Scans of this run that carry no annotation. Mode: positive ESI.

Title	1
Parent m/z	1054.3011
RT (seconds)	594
|m/z (Th)|Rel. Int.|
|:-:|:-:|
|239.0952|3|
|299.0602|5|
|355.0701|11|
|359.0289|1|
|369.1241|1|
|373.0797|1|
|415.0374|1|
|429.0891|6|
|503.1069|6|
|521.4598|2|
|545.4561|2|
|547.4737|5|
|573.4848|2|
|575.5023|2|
|577.1313|1|
|651.5328|1|
|736.6884|1|
|783.6106|3|
|792.5565|2|
|792.7031|1|
|792.7297|1|
|818.5997|1|
|818.7258|23|
|823.6791|36|
|823.8042|2|
|1037.2737|2|
|1054.2988|100|
//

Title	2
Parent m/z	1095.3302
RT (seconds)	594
|m/z (Th)|Rel. Int.|
|:-:|:-:|
|59.0625|2|
|239.0947|2|
|299.0610|4|
|355.0684|10|
|429.0896|6|
|503.1057|6|
|818.7266|8|
|823.6784|15|
|1037.2665|2|
|1054.3003|100|
|1095.3253|46|
//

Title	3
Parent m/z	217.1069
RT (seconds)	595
|m/z (Th)|Rel. Int.|
|:-:|:-:|
|56.9657|6|
|57.9360|6|
|98.9752|100|
|116.9816|4|
|129.0683|13|
|134.9890|4|
|135.0079|17|
|155.0769|21|
|158.0127|92|
|176.0232|85|
|199.1752|16|
//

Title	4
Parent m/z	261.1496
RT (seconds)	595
|m/z (Th)|Rel. Int.|
|:-:|:-:|
|98.9777|23|
|132.9876|11|
|135.1038|11|
|140.0010|7|
|151.9751|15|
|158.0086|25|
|160.0228|12|
|173.0810|39|
|174.9973|8|
|176.0250|100|
|177.0506|4|
|194.0306|27|
|217.0586|5|
|217.1089|36|
|217.1938|27|
//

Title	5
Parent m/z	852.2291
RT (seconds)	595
|m/z (Th)|Rel. Int.|
|:-:|:-:|
|545.4617|3|
|547.4722|16|
|548.7778|3|
|549.4941|4|
|571.4774|4|
|573.4886|19|
|599.5075|5|
|601.5166|2|
|827.7126|4|
|844.7381|67|
|849.6971|100|
|852.2244|8|
//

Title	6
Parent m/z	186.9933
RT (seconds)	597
|m/z (Th)|Rel. Int.|
|:-:|:-:|
|54.9372|25|
|55.0532|6|
|60.0445|15|
|60.0866|12|
|88.0257|9|
|101.1155|15|
|104.9933|100|
|110.9552|5|
|113.9765|11|
|127.0425|22|
|127.0819|17|
|127.1268|11|
|127.9565|49|
|130.9732|11|
|145.0960|51|
|145.9635|82|
|149.9758|24|
|163.9728|44|
|186.9958|7|
//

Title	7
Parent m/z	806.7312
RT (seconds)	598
|m/z (Th)|Rel. Int.|
|:-:|:-:|
|184.0744|11|
|495.4413|45|
|507.4393|2|
|509.4590|20|
|521.4558|5|
|523.4736|43|
|533.4567|3|
|535.4742|21|
|537.4896|7|
|547.4738|5|
|549.4871|5|
|551.5068|13|
|561.4881|4|
|563.5011|3|
|627.5427|7|
|768.5536|10|
|768.6008|2|
|768.7105|100|
|806.7213|77|
//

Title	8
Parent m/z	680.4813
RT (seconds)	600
|m/z (Th)|Rel. Int.|
|:-:|:-:|
|149.0222|100|
|464.3100|2|
|464.3734|5|
|464.3942|5|
|551.3366|5|
|607.3976|8|
|631.6270|4|
|663.4596|33|
|663.6545|3|
|680.4819|3|
//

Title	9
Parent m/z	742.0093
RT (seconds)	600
|m/z (Th)|Rel. Int.|
|:-:|:-:|
|149.0237|26|
|495.2681|6|
|551.3334|7|
|561.5850|3|
|577.8548|15|
|607.3907|10|
|627.5319|3|
|659.9250|5|
|663.4559|35|
|663.6993|3|
|680.4872|12|
|680.6240|100|
|680.7019|3|
|742.0134|60|
//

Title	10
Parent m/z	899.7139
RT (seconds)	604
|m/z (Th)|Rel. Int.|
|:-:|:-:|
|549.4906|20|
|551.5006|4|
|621.4861|4|
|623.5031|4|
|859.7148|2|
|877.7294|5|
|894.7550|93|
|899.7125|100|
//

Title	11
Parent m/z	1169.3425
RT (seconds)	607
|m/z (Th)|Rel. Int.|
|:-:|:-:|
|299.0635|2|
|355.0705|7|
|429.0900|9|
|503.1103|3|
|920.7696|7|
|925.7263|21|
|1111.2957|2|
|1128.3185|100|
|1128.8662|4|
|1169.3455|45|
//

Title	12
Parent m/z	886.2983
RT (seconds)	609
|m/z (Th)|Rel. Int.|
|:-:|:-:|
|573.4858|3|
|575.5041|5|
|580.8275|4|
|581.8352|45|
|582.8371|5|
|599.5042|2|
|601.5167|3|
|612.8846|2|
|613.8918|24|
|614.8958|2|
|855.7469|1|
|872.7725|8|
|886.2953|100|
//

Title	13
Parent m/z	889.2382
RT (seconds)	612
|m/z (Th)|Rel. Int.|
|:-:|:-:|
|578.8168|11|
|579.8229|12|
|580.8333|7|
|581.8393|2|
|610.8709|6|
|611.8771|7|
|612.8858|3|
|877.7296|100|
|883.2765|59|
|883.7817|4|
|889.2419|45|
//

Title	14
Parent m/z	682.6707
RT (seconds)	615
|m/z (Th)|Rel. Int.|
|:-:|:-:|
|137.1343|3|
|353.3419|9|
|367.3543|4|
|369.3612|3|
|381.3710|15|
|381.3949|3|
|383.3262|4|
|395.3873|6|
|409.4053|100|
|423.4130|4|
|496.2846|5|
|497.2629|2|
|553.3375|4|
|563.5533|6|
|563.5777|35|
|563.6241|7|
|577.5923|9|
|609.4008|11|
|647.6454|7|
|665.4707|48|
|665.6671|10|
//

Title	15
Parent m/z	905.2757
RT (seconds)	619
|m/z (Th)|Rel. Int.|
|:-:|:-:|
|549.4882|25|
|551.5064|17|
|561.4955|4|
|563.4976|5|
|575.4996|77|
|577.5186|27|
|587.5118|3|
|589.5125|3|
|600.8734|2|
|603.5368|6|
|831.7344|2|
|842.8279|8|
|848.7658|100|
|860.5099|3|
|860.5646|3|
|860.6473|5|
|860.6945|6|
|860.7732|34|
|860.8642|7|
|905.2708|38|
//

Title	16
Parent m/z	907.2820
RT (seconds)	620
|m/z (Th)|Rel. Int.|
|:-:|:-:|
|549.4880|11|
|551.5055|7|
|575.5037|25|
|577.5214|11|
|842.8514|2|
|848.7733|39|
|860.6889|2|
|860.7751|19|
|904.7476|12|
|905.2706|32|
|905.7442|100|
|907.2780|81|
//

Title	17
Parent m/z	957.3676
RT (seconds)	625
|m/z (Th)|Rel. Int.|
|:-:|:-:|
|59.0631|5|
|577.5204|1|
|599.5059|1|
|601.5202|13|
|603.5341|8|
|627.5367|1|
|883.7755|2|
|900.8055|19|
|954.3088|1|
|957.3703|100|
//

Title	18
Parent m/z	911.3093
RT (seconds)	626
|m/z (Th)|Rel. Int.|
|:-:|:-:|
|606.8469|12|
|607.8536|16|
|608.8578|14|
|609.8673|12|
|610.8725|8|
|611.8796|7|
|612.8813|3|
|613.8926|100|
|911.3095|97|
//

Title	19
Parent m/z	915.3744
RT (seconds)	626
|m/z (Th)|Rel. Int.|
|:-:|:-:|
|606.8486|6|
|607.8561|7|
|608.8640|9|
|609.8707|14|
|610.8740|92|
|611.8810|100|
|612.8862|63|
|613.8936|42|
|614.8950|3|
|911.3154|36|
|912.4097|3|
//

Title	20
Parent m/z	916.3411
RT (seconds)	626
|m/z (Th)|Rel. Int.|
|:-:|:-:|
|609.8721|1|
|610.8763|15|
|611.8802|60|
|612.8864|50|
|613.8926|21|
|614.8974|3|
|913.4146|1|
|916.3396|100|
//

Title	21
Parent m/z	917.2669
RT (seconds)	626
|m/z (Th)|Rel. Int.|
|:-:|:-:|
|610.8757|2|
|611.8812|27|
|612.8855|100|
|613.8920|62|
|614.8956|7|
|914.4222|3|
//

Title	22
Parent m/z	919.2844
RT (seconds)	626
|m/z (Th)|Rel. Int.|
|:-:|:-:|
|611.8828|5|
|612.8889|44|
|613.8929|90|
|614.8953|100|
|615.9005|9|
|916.4129|3|
|917.3498|25|
//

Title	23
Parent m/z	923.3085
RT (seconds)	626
|m/z (Th)|Rel. Int.|
|:-:|:-:|
|612.8891|1|
|613.8939|10|
|614.8983|18|
|615.8993|1|
|634.8675|1|
|919.3522|17|
|920.3602|1|
|923.3094|100|
//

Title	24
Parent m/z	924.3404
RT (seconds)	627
|m/z (Th)|Rel. Int.|
|:-:|:-:|
|293.2251|3|
|311.2365|6|
|313.2742|2|
|341.3062|2|
|579.5356|100|
|613.8936|3|
|614.8995|3|
|623.5043|24|
|634.8713|3|
|635.8721|2|
|651.5359|19|
|907.7788|14|
|921.3621|2|
|921.8591|2|
//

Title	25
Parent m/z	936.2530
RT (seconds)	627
|m/z (Th)|Rel. Int.|
|:-:|:-:|
|579.5361|37|
|623.5058|10|
|651.5349|7|
|907.7768|4|
|924.3140|100|
|924.8046|59|
|936.2590|16|
//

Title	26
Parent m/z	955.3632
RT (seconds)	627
|m/z (Th)|Rel. Int.|
|:-:|:-:|
|579.5355|20|
|623.5016|6|
|627.5295|3|
|651.5320|4|
|907.7698|2|
|924.3132|100|
|924.8046|54|
|936.2624|43|
|936.5694|8|
|952.7356|3|
|955.3509|34|
//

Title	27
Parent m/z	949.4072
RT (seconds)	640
|m/z (Th)|Rel. Int.|
|:-:|:-:|
|611.8824|1|
|612.8890|14|
|613.8934|9|
|643.9350|2|
|644.9444|30|
|645.9502|15|
|646.9482|1|
|949.4059|100|
//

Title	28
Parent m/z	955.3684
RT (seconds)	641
|m/z (Th)|Rel. Int.|
|:-:|:-:|
|608.5706|2|
|609.5762|3|
|610.5770|2|
|612.8884|6|
|613.8895|4|
|644.9439|13|
|645.9501|7|
|653.5437|2|
|654.5475|1|
|682.5883|1|
|938.8281|3|
|949.4042|62|
|949.7634|16|
|955.3676|100|
//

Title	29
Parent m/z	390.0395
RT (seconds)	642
|m/z (Th)|Rel. Int.|
|:-:|:-:|
|59.0635|17|
|88.1135|42|
|149.0235|71|
|150.0345|20|
|167.0326|22|
|181.0114|10|
|198.9924|16|
|220.9706|15|
|221.9709|15|
|247.0585|28|
|247.1372|20|
|256.2610|27|
|284.8906|16|
|294.9119|32|
|303.9833|15|
|304.9635|15|
|305.0621|27|
|307.9638|12|
|322.9149|12|
|327.9716|12|
|347.9566|13|
|347.9913|14|
|348.9677|26|
|349.0641|48|
|355.0695|16|
|355.1959|19|
|355.2631|21|
|355.2875|100|
|372.2217|12|
|373.1837|10|
|373.2427|25|
|373.2554|10|
|373.3113|17|
|385.8446|13|
|386.1690|13|
|390.0384|24|
//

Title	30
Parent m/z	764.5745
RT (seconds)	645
|m/z (Th)|Rel. Int.|
|:-:|:-:|
|102.1284|3|
|184.0749|4|
|369.3524|66|
|551.5057|8|
|579.5358|23|
|623.5036|22|
|649.5306|2|
|649.6746|1|
|666.3940|1|
|666.4731|2|
|666.5281|4|
|666.5549|2|
|666.6220|28|
|715.7301|2|
|729.7729|1|
|747.7643|8|
|764.5742|100|
//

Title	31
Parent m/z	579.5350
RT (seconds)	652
|m/z (Th)|Rel. Int.|
|:-:|:-:|
|149.0229|8|
|301.1415|100|
|579.5358|78|
//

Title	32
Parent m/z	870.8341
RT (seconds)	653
|m/z (Th)|Rel. Int.|
|:-:|:-:|
|301.1414|89|
|579.2947|14|
|579.5347|100|
|580.5383|8|
|581.5424|19|
|582.5450|27|
|583.5460|16|
|870.8318|83|
//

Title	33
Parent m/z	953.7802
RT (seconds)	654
|m/z (Th)|Rel. Int.|
|:-:|:-:|
|579.5362|8|
|580.5372|2|
|581.5475|5|
|582.5483|6|
|583.5496|4|
|591.5708|4|
|870.8330|26|
|871.7756|42|
|919.7699|2|
|936.7020|2|
|936.8688|100|
|953.7767|36|
//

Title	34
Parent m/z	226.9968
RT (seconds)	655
|m/z (Th)|Rel. Int.|
|:-:|:-:|
|62.9842|3|
|82.9485|1|
|102.1293|2|
|124.9641|3|
|125.9525|2|
|126.0937|4|
|141.0057|2|
|142.1221|2|
|142.9347|1|
|143.0452|1|
|143.9642|9|
|144.1594|2|
|144.9506|1|
|147.0017|1|
|149.1015|1|
|160.9715|2|
|161.9749|10|
|167.9662|2|
|169.1136|1|
|184.1082|1|
|184.9484|1|
|184.9782|4|
|185.0040|2|
|185.0566|1|
|185.0963|2|
|185.1269|2|
|185.1654|3|
|185.9747|7|
|191.0997|2|
|199.1095|1|
|202.9982|2|
|203.9843|16|
|209.1181|3|
|209.1520|1|
|210.1227|1|
|226.9956|100|
//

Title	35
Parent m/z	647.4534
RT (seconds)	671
|m/z (Th)|Rel. Int.|
|:-:|:-:|
|291.1139|1|
|301.1421|1|
|347.1765|2|
|423.2000|1|
|441.2917|3|
|591.3862|1|
|591.4111|1|
|605.6387|1|
|645.3762|1|
|647.4621|100|
//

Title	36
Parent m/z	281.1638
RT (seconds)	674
|m/z (Th)|Rel. Int.|
|:-:|:-:|
|121.0290|4|
|122.0318|3|
|123.0337|3|
|149.0233|56|
|150.0266|79|
|151.0283|100|
|205.0863|3|
|206.0892|7|
|207.0915|16|
|281.1652|16|
//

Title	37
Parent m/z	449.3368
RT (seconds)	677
|m/z (Th)|Rel. Int.|
|:-:|:-:|
|59.0626|31|
|301.1397|6|
|413.2662|100|
|449.3390|23|
//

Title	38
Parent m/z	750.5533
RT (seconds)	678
|m/z (Th)|Rel. Int.|
|:-:|:-:|
|88.1130|7|
|301.1433|3|
|413.2660|55|
|449.1181|1|
|449.2403|2|
|449.3406|54|
|733.7473|2|
|733.7989|1|
|750.5612|100|
//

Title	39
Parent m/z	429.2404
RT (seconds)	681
|m/z (Th)|Rel. Int.|
|:-:|:-:|
|59.0631|2|
|88.1117|1|
|149.0943|1|
|163.1114|2|
|165.0915|8|
|177.0949|1|
|191.1044|1|
|205.1225|2|
|219.1349|1|
|226.9907|1|
|233.1568|1|
|289.2201|1|
|313.2069|1|
|324.9679|1|
|369.2122|1|
|371.1644|9|
|371.2487|1|
|383.3271|1|
|411.3162|1|
|429.2379|100|
//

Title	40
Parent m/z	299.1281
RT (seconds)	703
|m/z (Th)|Rel. Int.|
|:-:|:-:|
|59.0637|5|
|62.9836|4|
|88.1121|3|
|114.9635|3|
|127.0894|2|
|130.9377|79|
|135.0038|2|
|140.9564|2|
|144.9846|3|
|149.0188|5|
|150.0280|4|
|151.0280|7|
|152.0299|4|
|153.0133|6|
|156.1004|6|
|187.0008|100|
|198.1114|4|
|198.1294|4|
|198.9897|7|
|212.1447|4|
|212.9728|11|
|238.9371|5|
|240.0181|3|
|243.0627|39|
|253.1442|4|
|256.9383|7|
|257.1449|4|
|282.1471|2|
//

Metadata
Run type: pooled QC
Title: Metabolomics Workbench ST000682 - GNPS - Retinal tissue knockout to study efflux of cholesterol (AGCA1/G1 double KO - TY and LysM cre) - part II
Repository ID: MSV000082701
